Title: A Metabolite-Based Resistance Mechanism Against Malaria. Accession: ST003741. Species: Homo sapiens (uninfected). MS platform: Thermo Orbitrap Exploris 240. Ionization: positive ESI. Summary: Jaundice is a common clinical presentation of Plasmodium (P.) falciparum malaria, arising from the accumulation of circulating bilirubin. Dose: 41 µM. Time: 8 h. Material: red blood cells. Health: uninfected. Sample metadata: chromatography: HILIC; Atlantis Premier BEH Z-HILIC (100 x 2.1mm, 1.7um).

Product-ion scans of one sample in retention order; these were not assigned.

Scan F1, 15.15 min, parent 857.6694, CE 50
813.010 999
519.777 831

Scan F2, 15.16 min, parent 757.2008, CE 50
757.202 999
754.259 907
654.361 934

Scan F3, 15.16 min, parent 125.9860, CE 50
108.045 999
84.960 697
80.050 571

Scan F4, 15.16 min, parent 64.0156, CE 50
51.973 899
49.976 825
42.853 999

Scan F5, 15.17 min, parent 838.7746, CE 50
637.537 473
320.852 432
319.900 495
178.844 423
120.081 530
110.071 999

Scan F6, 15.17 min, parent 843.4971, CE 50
795.419 999
439.922 875

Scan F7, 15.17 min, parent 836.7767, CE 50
780.923 800
408.435 857
227.883 763
144.888 664
110.072 999

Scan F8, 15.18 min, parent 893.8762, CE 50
809.189 924
553.308 999

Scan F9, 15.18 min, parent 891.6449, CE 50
767.439 947
565.990 999
544.069 938
527.282 923

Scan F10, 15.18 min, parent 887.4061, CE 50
161.138 417
124.030 435
110.072 999
101.985 450

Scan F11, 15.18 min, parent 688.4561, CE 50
192.967 332
124.092 395
110.071 999
86.096 356
84.081 715

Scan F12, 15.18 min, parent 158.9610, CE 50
135.946 850
131.117 938
114.717 615
97.205 692
81.443 690
55.934 999
48.450 649
40.678 733

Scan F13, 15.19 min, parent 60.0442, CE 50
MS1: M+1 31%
60.044 999
57.935 8
43.018 377
42.034 22

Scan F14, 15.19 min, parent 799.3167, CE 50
719.910 897
561.869 905
479.290 900
448.522 999

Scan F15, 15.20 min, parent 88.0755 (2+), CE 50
102.321 114
94.528 93
88.076 999
70.065 729
50.893 84
45.434 80
44.240 95
43.018 171
42.802 120

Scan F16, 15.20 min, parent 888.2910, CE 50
738.421 433
616.544 381
228.420 350
215.723 339
178.406 337
127.761 349
117.487 338
110.071 999

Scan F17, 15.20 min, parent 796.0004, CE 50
467.342 373
319.963 351
204.221 363
129.115 353
110.071 999
84.081 669

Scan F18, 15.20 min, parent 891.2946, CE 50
867.511 269
866.504 328
772.922 227
772.430 317
768.443 305
767.446 598
749.445 280
655.358 268
654.354 999
553.309 476
546.260 280
528.257 253
467.188 347
441.195 277

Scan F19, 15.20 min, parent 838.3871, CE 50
606.787 923
539.375 948
176.323 843
111.330 999
108.471 818

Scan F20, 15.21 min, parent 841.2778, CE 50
792.428 324
772.426 411
767.441 952
749.442 437
736.386 253
693.384 363
655.362 307
654.359 999
637.332 371
621.351 310
554.274 279
553.314 300
546.258 294
524.251 318

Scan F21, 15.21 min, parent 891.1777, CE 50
866.511 328
860.474 264
837.469 238
820.480 358
813.426 332
772.425 295
768.446 356
767.442 999
655.358 410
654.363 806
553.309 630
476.254 235
467.188 378
466.279 240

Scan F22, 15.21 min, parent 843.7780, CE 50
1239.632 635
846.209 855
844.018 999

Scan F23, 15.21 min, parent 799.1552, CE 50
757.835 940
607.276 999

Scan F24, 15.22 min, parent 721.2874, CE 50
718.860 999
687.776 651

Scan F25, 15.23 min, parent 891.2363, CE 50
866.513 471
820.480 482
791.406 297
773.437 336
767.446 999
699.397 323
655.358 324
654.357 863
637.336 325
553.310 525
524.247 280
497.216 350
467.188 343
441.190 289

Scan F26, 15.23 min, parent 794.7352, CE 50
592.451 974
311.032 909
179.929 999
85.109 882

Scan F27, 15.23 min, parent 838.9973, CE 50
718.399 404
410.505 383
293.890 378
152.084 421
129.992 371
128.123 349
110.071 999
101.072 413
88.001 456

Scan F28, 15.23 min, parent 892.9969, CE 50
767.449 999
684.839 931
470.478 806

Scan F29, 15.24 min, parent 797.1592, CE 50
772.933 273
772.426 293
768.453 381
767.441 999
756.433 261
693.391 418
655.360 393
654.359 813
637.347 344
593.336 233
553.311 493
524.246 319
467.190 375
441.186 248

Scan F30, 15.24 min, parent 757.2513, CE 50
739.616 808
710.364 999
654.359 838
444.125 834

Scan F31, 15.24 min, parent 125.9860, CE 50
108.045 999
84.959 830
40.940 486

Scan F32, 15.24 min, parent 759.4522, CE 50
527.733 999
427.181 918

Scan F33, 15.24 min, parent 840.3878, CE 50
820.492 901
794.178 997
654.359 999
514.274 762
487.797 842

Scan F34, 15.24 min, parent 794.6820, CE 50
584.806 842
551.894 999

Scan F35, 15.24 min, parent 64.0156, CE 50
52.541 999
49.948 960

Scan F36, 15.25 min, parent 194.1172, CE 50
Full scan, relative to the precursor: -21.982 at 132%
194.118 699
135.044 999
107.049 242
58.065 472

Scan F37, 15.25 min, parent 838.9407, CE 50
589.146 428
350.655 321
129.103 409
129.027 394
120.081 672
110.071 999

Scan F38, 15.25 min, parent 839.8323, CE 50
495.168 257
120.081 295
110.071 999
95.112 246

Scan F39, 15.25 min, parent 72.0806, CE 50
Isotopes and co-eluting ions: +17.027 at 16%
72.081 999
55.054 367

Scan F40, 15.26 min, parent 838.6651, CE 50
782.012 304
254.288 312
182.206 315
129.101 401
120.081 367
110.072 999

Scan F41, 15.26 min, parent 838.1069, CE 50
228.427 999
167.490 655
164.970 951
157.155 628
129.102 858
123.701 659
97.425 678

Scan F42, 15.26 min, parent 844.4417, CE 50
484.615 999

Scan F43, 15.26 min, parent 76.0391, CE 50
76.039 999
51.602 950
41.404 846

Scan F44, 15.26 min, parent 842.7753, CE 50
745.329 995
719.078 999

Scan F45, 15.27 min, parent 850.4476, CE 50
649.662 975
585.319 999

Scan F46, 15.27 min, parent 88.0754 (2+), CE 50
147.003 135
112.518 104
88.076 999
83.611 119
70.238 112
70.065 631
43.018 208

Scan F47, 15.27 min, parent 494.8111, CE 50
413.509 999
120.080 979

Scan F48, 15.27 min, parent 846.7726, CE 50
838.957 873
785.287 999
772.902 792
769.386 940
706.781 926
671.344 890
611.645 789
593.329 991
528.789 801
505.552 831
483.933 802
452.826 830
420.913 803
420.015 966

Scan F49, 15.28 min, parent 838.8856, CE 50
228.424 358
188.099 240
181.459 243
136.240 250
120.081 571
110.071 999

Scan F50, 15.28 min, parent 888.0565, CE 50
690.990 366
395.172 429
120.081 363
110.071 999
93.888 329

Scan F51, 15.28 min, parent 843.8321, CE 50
840.946 999
837.555 778
758.107 607

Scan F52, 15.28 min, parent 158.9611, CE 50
131.118 999
87.325 803

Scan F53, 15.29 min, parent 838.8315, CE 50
594.528 330
327.008 304
129.102 482
120.081 494
110.071 999
105.095 260

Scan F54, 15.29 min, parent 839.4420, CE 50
765.676 238
460.831 242
129.101 331
120.081 419
110.071 999
94.115 236
94.092 242

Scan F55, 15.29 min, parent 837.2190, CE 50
317.925 285
289.861 285
135.927 283
110.071 999

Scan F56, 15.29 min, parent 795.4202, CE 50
670.468 999

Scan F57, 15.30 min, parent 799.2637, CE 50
731.094 999
445.091 978
443.835 896
414.071 863

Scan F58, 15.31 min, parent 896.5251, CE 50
862.431 882
813.436 999
767.461 841
752.559 951
593.327 951

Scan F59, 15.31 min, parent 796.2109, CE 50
5136.518 832
796.853 999

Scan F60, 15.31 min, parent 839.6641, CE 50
141.967 292
129.102 583
120.081 503
110.071 999

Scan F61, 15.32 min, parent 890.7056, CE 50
867.499 319
866.511 476
820.479 274
813.427 342
772.932 345
768.447 526
767.436 899
749.448 320
693.385 262
655.364 354
654.355 999
553.308 639
524.241 262
467.188 291

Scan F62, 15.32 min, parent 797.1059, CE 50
773.428 332
768.440 463
767.444 991
749.445 477
725.410 328
720.395 332
655.366 500
654.357 999
637.332 483
553.310 399
538.225 363
497.218 344
467.189 513
466.278 342

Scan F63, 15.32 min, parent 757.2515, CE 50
747.553 502
654.358 999
576.613 511
553.311 676
493.367 474

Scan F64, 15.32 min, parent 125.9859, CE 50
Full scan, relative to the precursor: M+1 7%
108.044 999
68.740 522
68.728 368
56.296 381
49.027 450
46.373 382

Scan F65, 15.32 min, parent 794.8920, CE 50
650.047 659
607.300 675
577.741 647
524.122 872
456.348 648
437.450 665
405.441 717
110.072 999
94.132 643
84.081 899
83.935 578

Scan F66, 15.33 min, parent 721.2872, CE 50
695.710 999
598.031 889
531.791 890
505.526 835

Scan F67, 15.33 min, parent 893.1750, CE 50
767.445 999
705.409 755
599.259 714
477.384 756

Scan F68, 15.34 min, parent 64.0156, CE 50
59.098 999
45.777 982
40.899 995

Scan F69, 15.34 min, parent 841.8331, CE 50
839.440 266
820.486 325
772.429 307
769.443 280
768.442 603
767.444 874
749.441 385
654.350 999
621.349 374
553.312 364
524.244 285
467.184 308
445.206 253
400.163 247

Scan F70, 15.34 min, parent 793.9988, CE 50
484.189 555
336.614 462
228.426 767
154.278 536
110.072 999
84.081 573

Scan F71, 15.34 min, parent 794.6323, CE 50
228.430 959
119.514 779
110.071 999
108.407 899

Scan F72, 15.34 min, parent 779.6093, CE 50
724.165 850
672.109 934
661.831 929
623.323 783
619.485 988
576.469 995
573.032 794
492.968 845
491.334 969
473.897 788
461.043 999
460.961 782
454.042 868
411.408 916

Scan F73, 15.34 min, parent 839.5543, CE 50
355.794 202
129.102 291
120.081 375
110.071 999

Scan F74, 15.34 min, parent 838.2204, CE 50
286.977 497
273.870 577
207.774 490
182.861 483
133.828 545
129.102 716
120.081 524
110.071 999

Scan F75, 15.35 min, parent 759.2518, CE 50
471.410 999

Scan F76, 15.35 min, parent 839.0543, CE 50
280.726 194
129.103 234
120.081 313
110.071 999

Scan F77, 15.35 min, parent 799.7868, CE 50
791.737 605
776.367 687
767.449 999
758.705 630
620.438 532
599.331 509

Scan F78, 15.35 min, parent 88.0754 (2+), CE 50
122.262 103
116.212 122
114.652 97
94.363 112
88.076 999
70.065 555
61.815 102
56.709 110
53.616 107
46.013 102
43.018 313

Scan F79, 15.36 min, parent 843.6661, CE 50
767.446 535
749.435 806
654.358 999

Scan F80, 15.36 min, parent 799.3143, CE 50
767.448 999

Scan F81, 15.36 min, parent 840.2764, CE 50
478.956 999

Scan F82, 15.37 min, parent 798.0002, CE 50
763.398 872
750.448 999

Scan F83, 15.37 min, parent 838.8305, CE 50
817.804 445
549.469 363
533.883 400
150.183 364
129.102 751
120.081 661
120.049 394
110.071 999
108.070 434

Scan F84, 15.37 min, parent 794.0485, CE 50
356.716 525
228.420 563
208.537 486
169.782 506
110.072 999
96.685 430
84.081 429

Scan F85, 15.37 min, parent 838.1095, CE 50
418.971 425
205.774 413
175.003 436
110.071 999

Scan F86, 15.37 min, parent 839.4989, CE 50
203.761 235
129.102 391
120.081 431
110.071 999

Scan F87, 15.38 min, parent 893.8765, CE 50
891.651 999
844.451 611
797.649 657
767.450 775
654.354 751

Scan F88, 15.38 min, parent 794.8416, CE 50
671.492 731
390.941 713
171.118 859
110.071 999
97.853 691
84.080 720

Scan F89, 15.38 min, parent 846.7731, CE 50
753.084 877
654.361 999

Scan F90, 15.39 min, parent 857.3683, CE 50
591.029 999
502.097 812

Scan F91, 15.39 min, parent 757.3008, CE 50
755.555 384
752.186 259
693.391 300
655.362 280
654.358 999
637.328 257
607.343 314
553.308 274
524.244 272
467.190 471
